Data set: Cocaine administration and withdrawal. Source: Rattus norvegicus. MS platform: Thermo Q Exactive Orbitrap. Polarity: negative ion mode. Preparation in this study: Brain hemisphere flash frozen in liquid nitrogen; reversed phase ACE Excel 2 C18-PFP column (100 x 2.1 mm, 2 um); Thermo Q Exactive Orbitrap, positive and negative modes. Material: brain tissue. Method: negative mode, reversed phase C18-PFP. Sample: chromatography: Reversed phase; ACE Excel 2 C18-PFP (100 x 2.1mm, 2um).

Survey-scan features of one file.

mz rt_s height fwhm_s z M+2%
763.2 51 1.9e4 7 1 -
605.0 51 1.5e4 2 1 -
873.9 51 1.4e4 2 1 20
587.0 51 8.1e3 2 1 -
845.1 51 6.0e3 2 1 -
545.3 51 5.9e3 4 - -
208.1 52 1.6e4 4 1 -
820.1 52 9.9e3 3 1 -
387.0 52 2.6e4 2 1 -
533.9 52 1.2e4 2 1 -
455.9 52 1.1e4 3 - -
538.2 52 5.9e3 2 - -
413.9 52 5.7e3 2 - -
262.1 52 5.6e3 2 - -
228.1 53 7.8e3 2 - -
172.1 53 7.8e3 2 - -
279.3 54 1.6e4 1 - -
281.3 54 1.0e4 2 - -
831.1 54 8.5e3 2 - -
318.1 54 7.9e3 2 1 24
280.2 54 7.7e3 2 - -
461.1 54 7.2e3 4 - -
540.2 55 1.7e4 2 1 -
199.1 55 1.1e4 3 - -
222.0 55 1.1e4 2 - -
333.1 55 9.1e3 2 - -
612.2 56 3.4e4 2 1 14
228.2 56 1.4e4 2 - -
647.0 56 9.6e3 2 1 -
212.0 56 7.5e3 3 - -
346.3 56 6.8e3 3 - -
419.1 56 5.9e3 4 1 -
265.2 56 2.5e4 2 - -
309.2 56 1.3e4 2 1 -
294.1 56 1.2e4 3 1 -
352.1 56 5.7e3 2 - -
431.2 56 5.6e3 2 1 -
462.0 56 5.5e3 3 - -
200.1 56 5.5e3 4 - -
357.1 57 1.5e4 2 - -
